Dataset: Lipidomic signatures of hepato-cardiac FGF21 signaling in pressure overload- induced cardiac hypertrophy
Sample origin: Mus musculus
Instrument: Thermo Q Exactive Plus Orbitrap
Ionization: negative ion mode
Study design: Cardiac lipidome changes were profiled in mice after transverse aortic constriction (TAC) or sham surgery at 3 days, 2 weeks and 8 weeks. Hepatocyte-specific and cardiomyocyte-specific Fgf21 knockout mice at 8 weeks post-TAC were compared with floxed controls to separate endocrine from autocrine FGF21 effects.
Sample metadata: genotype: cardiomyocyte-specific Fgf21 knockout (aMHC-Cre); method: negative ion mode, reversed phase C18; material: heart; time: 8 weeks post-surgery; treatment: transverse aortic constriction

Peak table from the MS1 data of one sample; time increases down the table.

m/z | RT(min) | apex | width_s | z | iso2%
178.8577 | 0.14 | 1.5e5 | 4 | - | -
158.0810 | 0.15 | 2.9e5 | 4 | - | -
158.0810 | 0.20 | 2.5e5 | 28 | - | -
161.8928 | 0.21 | 3.3e5 | 6 | - | -
218.8772 | 0.25 | 1.3e5 | 4 | - | -
202.8563 | 0.40 | 1.4e5 | 11 | - | -
158.8848 | 0.41 | 2.8e5 | 9 | - | -
180.9723 | 0.41 | 1.8e5 | 5 | - | -
176.8583 | 0.44 | 6.6e4 | 17 | - | -
216.8531 | 0.46 | 2.8e5 | 17 | - | -
330.8576 | 0.46 | 2.7e5 | 15 | - | -
184.8576 | 0.51 | 4.0e5 | 8 | - | -
178.8554 | 0.51 | 3.6e5 | 6 | - | -
212.8451 | 0.51 | 3.5e5 | 8 | - | -
181.8561 | 0.51 | 3.5e5 | 8 | - | -
211.8462 | 0.51 | 3.2e5 | 6 | - | -
152.8853 | 0.51 | 2.2e5 | 17 | - | -
151.8884 | 0.51 | 8.1e4 | 12 | - | -
180.9723 | 0.55 | 2.5e5 | 8 | - | -
531.0133 | 0.55 | 2.0e5 | 6 | - | -
238.9318 | 0.55 | 1.3e5 | 6 | - | -
221.9858 | 0.55 | 1.1e5 | 12 | - | -
243.9529 | 0.55 | 9.8e4 | 12 | - | -
243.0772 | 0.55 | 8.8e4 | 6 | - | -
859.5884 | 0.55 | 7.5e4 | 12 | 1 | -
515.0178 | 0.58 | 4.1e5 | 4 | - | -
200.9392 | 0.58 | 3.0e5 | 10 | - | -
203.9401 | 0.58 | 2.8e5 | 8 | - | -
156.9798 | 0.58 | 1.5e5 | 8 | - | -
192.9279 | 0.58 | 1.3e5 | 6 | - | -
174.8869 | 0.58 | 7.9e4 | 12 | - | -
219.8779 | 0.59 | 3.9e5 | 6 | - | -
155.8857 | 0.59 | 3.6e5 | 6 | - | -
171.0651 | 0.59 | 2.9e5 | 5 | - | -
218.8772 | 0.59 | 2.0e5 | 25 | - | -
186.1125 | 0.59 | 1.8e5 | 8 | - | -
401.0412 | 0.59 | 9.1e4 | 4 | - | -
187.0965 | 0.62 | 2.9e5 | 6 | - | -
273.9598 | 0.62 | 1.8e5 | 7 | - | -
160.9342 | 0.62 | 1.8e5 | 7 | - | -
173.0808 | 0.62 | 1.6e5 | 8 | - | -
356.9147 | 0.62 | 9.9e4 | 8 | - | -
201.1123 | 0.62 | 8.3e4 | 7 | - | -
158.9186 | 0.62 | 7.3e4 | 7 | - | -
211.0968 | 0.62 | 7.3e4 | 6 | - | -
243.9057 | 0.65 | 4.0e5 | 21 | 1 | -
307.9073 | 0.65 | 1.7e5 | 13 | - | -
175.9676 | 0.65 | 9.3e4 | 11 | - | -
263.9173 | 0.65 | 6.3e4 | 13 | - | -
242.8232 | 0.68 | 4.1e5 | 37 | - | -
248.8256 | 0.68 | 4.0e5 | 21 | - | -
198.8635 | 0.68 | 3.5e5 | 37 | - | -
333.8566 | 0.68 | 3.5e5 | 37 | - | -
216.8531 | 0.68 | 3.3e5 | 21 | - | -
289.9494 | 0.68 | 3.1e5 | 7 | 1 | 30
335.8566 | 0.68 | 2.3e5 | 36 | - | -
202.8563 | 0.68 | 2.1e5 | 21 | - | -
324.8977 | 0.68 | 1.7e5 | 10 | - | -
210.8478 | 0.68 | 1.6e5 | 14 | - | -
247.8237 | 0.68 | 1.2e5 | 35 | - | -
304.8659 | 0.68 | 1.0e5 | 21 | - | -
173.0294 | 0.68 | 1.0e5 | 9 | - | -
217.8532 | 0.68 | 9.3e4 | 14 | - | -
337.8559 | 0.68 | 7.0e4 | 18 | - | -
249.8258 | 0.68 | 6.7e4 | 18 | - | -
219.8780 | 0.69 | 3.3e5 | 36 | - | -
338.8578 | 0.69 | 2.2e5 | 21 | - | -
306.9395 | 0.70 | 1.5e5 | 11 | 1 | 33
274.8959 | 0.70 | 1.3e5 | 37 | - | -
193.0860 | 0.70 | 7.0e4 | 6 | - | -
192.9579 | 0.71 | 2.1e5 | 12 | 1 | 22
209.1539 | 0.71 | 1.8e5 | 3 | - | -
253.1444 | 0.71 | 1.3e5 | 3 | - | -
314.8688 | 0.71 | 1.0e5 | 10 | - | -
241.1807 | 0.71 | 9.6e4 | 3 | - | -
341.8881 | 0.71 | 9.5e4 | 16 | - | -
167.1065 | 0.71 | 6.5e4 | 7 | - | -
243.1599 | 0.71 | 6.3e4 | 7 | - | -
330.8575 | 0.72 | 3.3e5 | 37 | - | -
177.9074 | 0.72 | 5.9e4 | 32 | - | -
471.0558 | 0.74 | 2.8e5 | 4 | - | -
300.2180 | 0.74 | 2.2e5 | 5 | - | -
311.2230 | 0.74 | 8.7e4 | 5 | - | -
639.1535 | 0.76 | 3.2e5 | 4 | - | -
318.9048 | 0.76 | 2.5e5 | 4 | - | -
316.9076 | 0.76 | 2.0e5 | 4 | - | -
160.9726 | 0.76 | 1.9e5 | 5 | - | -
176.8582 | 0.76 | 1.9e5 | 7 | - | -
259.9009 | 0.76 | 1.7e5 | 13 | - | -
197.8513 | 0.76 | 1.2e5 | 14 | - | -
373.0110 | 0.76 | 1.2e5 | 5 | - | -
306.9095 | 0.76 | 1.2e5 | 11 | - | -
411.0943 | 0.76 | 1.0e5 | 4 | - | -
245.8158 | 0.76 | 9.5e4 | 18 | - | -
323.1689 | 0.76 | 8.1e4 | 6 | - | -
185.8630 | 0.76 | 7.9e4 | 7 | - | -
297.8784 | 0.76 | 7.8e4 | 11 | - | -
497.0244 | 0.76 | 7.6e4 | 8 | - | -
244.8290 | 0.76 | 6.9e4 | 14 | - | -
365.0244 | 0.76 | 6.5e4 | 12 | - | -
437.0232 | 0.76 | 6.2e4 | 8 | - | -
537.0180 | 0.76 | 6.1e4 | 14 | - | -
227.1283 | 0.76 | 6.1e4 | 11 | - | -
337.2060 | 0.76 | 6.0e4 | 6 | - | -
206.9416 | 0.78 | 2.7e5 | 6 | - | -
156.9797 | 0.78 | 2.6e5 | 5 | - | -
325.1808 | 0.78 | 1.9e5 | 8 | - | -
243.1963 | 0.78 | 1.9e5 | 3 | - | -
190.8583 | 0.78 | 1.3e5 | 14 | - | -
320.9019 | 0.78 | 1.2e5 | 4 | - | -
205.8769 | 0.78 | 1.1e5 | 16 | - | -
302.8653 | 0.78 | 1.1e5 | 18 | - | -
234.9291 | 0.78 | 1.1e5 | 7 | - | -
197.8557 | 0.78 | 9.9e4 | 20 | - | -
241.8250 | 0.78 | 9.3e4 | 18 | - | -
192.8553 | 0.78 | 8.2e4 | 12 | - | -
230.9311 | 0.78 | 8.1e4 | 8 | - | -
298.8672 | 0.78 | 8.1e4 | 18 | - | -
339.7881 | 0.78 | 7.3e4 | 4 | - | -
168.8351 | 0.78 | 6.9e4 | 12 | - | -
368.9998 | 0.78 | 6.7e4 | 35 | - | -
156.8968 | 0.78 | 6.7e4 | 9 | - | -
219.8321 | 0.78 | 6.2e4 | 12 | - | -
666.0603 | 0.80 | 3.7e5 | 4 | 1 | -
309.1747 | 0.80 | 2.2e5 | 3 | - | -
758.8149 | 0.80 | 1.7e5 | 3 | - | -
872.7927 | 0.80 | 1.7e5 | 2 | - | -
279.1636 | 0.80 | 1.5e5 | 6 | - | -
207.8777 | 0.80 | 1.5e5 | 21 | - | -
209.9482 | 0.80 | 1.4e5 | 16 | - | -
313.2387 | 0.80 | 1.2e5 | 6 | - | -
204.8781 | 0.80 | 8.9e4 | 18 | - | -
217.8776 | 0.81 | 2.3e5 | 29 | - | -
520.8768 | 0.81 | 1.3e5 | 4 | - | -
194.0813 | 0.81 | 1.1e5 | 5 | - | -
219.8747 | 0.81 | 9.4e4 | 11 | - | -
680.8600 | 0.81 | 8.9e4 | 4 | - | -
225.1854 | 0.81 | 8.4e4 | 4 | - | -
682.8571 | 0.81 | 7.5e4 | 3 | - | -
235.9305 | 0.81 | 6.6e4 | 9 | - | -
566.8824 | 0.82 | 2.8e5 | 3 | - | -
568.8795 | 0.82 | 2.4e5 | 3 | - | -
421.2272 | 0.82 | 1.6e5 | 3 | - | -
522.8737 | 0.82 | 1.5e5 | 3 | - | -
570.8764 | 0.82 | 1.4e5 | 3 | - | -
171.8841 | 0.82 | 1.3e5 | 12 | - | -
564.8852 | 0.82 | 1.2e5 | 4 | - | -
170.8321 | 0.82 | 9.5e4 | 13 | - | -
249.1494 | 0.82 | 7.6e4 | 3 | - | -
394.2970 | 0.82 | 6.9e4 | 4 | - | -
334.8555 | 0.83 | 3.7e5 | 37 | - | -
186.8870 | 0.83 | 3.3e5 | 46 | - | -
353.2007 | 0.83 | 1.7e5 | 3 | - | -
269.2124 | 0.83 | 1.7e5 | 5 | - | -
195.8543 | 0.83 | 1.1e5 | 11 | - | -
314.8693 | 0.83 | 6.5e4 | 9 | - | -
962.7987 | 0.85 | 3.4e5 | 4 | 1 | -
850.8182 | 0.85 | 2.8e5 | 4 | 1 | 94
968.7898 | 0.85 | 2.0e5 | 4 | - | -
848.8212 | 0.85 | 2.0e5 | 4 | - | -
251.2016 | 0.85 | 1.6e5 | 4 | - | -
854.8121 | 0.85 | 1.6e5 | 5 | - | -
586.3155 | 0.85 | 1.2e5 | 4 | - | -
960.8014 | 0.85 | 1.0e5 | 4 | 1 | -
397.2271 | 0.85 | 8.6e4 | 6 | - | -
970.7871 | 0.85 | 8.3e4 | 4 | - | -
856.8093 | 0.85 | 6.7e4 | 4 | - | -
869.8055 | 0.85 | 6.7e4 | 4 | - | -
867.8088 | 0.85 | 6.4e4 | 4 | - | -
239.1650 | 0.86 | 2.8e5 | 4 | - | -
484.3283 | 0.88 | 2.3e5 | 4 | - | -
332.8558 | 0.88 | 2.2e5 | 21 | - | -
772.8633 | 0.88 | 1.7e5 | 4 | - | -
660.8828 | 0.88 | 1.6e5 | 4 | - | -
774.8598 | 0.88 | 1.5e5 | 4 | - | -
658.8858 | 0.88 | 1.1e5 | 4 | - | -
662.8799 | 0.88 | 1.1e5 | 4 | - | -
507.2728 | 0.88 | 9.3e4 | 4 | - | -
776.8565 | 0.88 | 9.0e4 | 5 | - | -
324.8980 | 0.88 | 7.1e4 | 14 | - | -
293.1796 | 0.89 | 2.6e5 | 4 | - | -
562.3153 | 0.89 | 1.4e5 | 5 | - | -
326.1839 | 0.89 | 7.9e4 | 8 | - | -
552.3099 | 0.91 | 1.7e5 | 4 | - | -
753.1305 | 0.91 | 1.0e5 | 4 | - | -
1056.7992 | 0.91 | 9.9e4 | 5 | - | -
726.3101 | 0.91 | 9.7e4 | 4 | - | -
1058.7960 | 0.91 | 8.7e4 | 5 | - | -
639.1534 | 0.91 | 8.4e4 | 4 | - | -
233.1543 | 0.93 | 3.4e5 | 5 | - | -
611.1912 | 0.93 | 1.4e5 | 7 | - | -
512.2994 | 0.93 | 9.0e4 | 5 | - | -
610.1936 | 0.93 | 8.9e4 | 7 | - | -
576.2433 | 0.93 | 7.8e4 | 5 | - | -
640.3261 | 0.95 | 1.2e5 | 4 | 1 | -
227.2011 | 0.95 | 7.7e4 | 4 | - | -
271.2281 | 0.96 | 3.5e5 | 4 | - | -
528.3095 | 0.96 | 1.2e5 | 3 | - | -
460.3284 | 0.96 | 1.1e5 | 3 | - | -
210.8478 | 0.96 | 1.0e5 | 15 | - | -
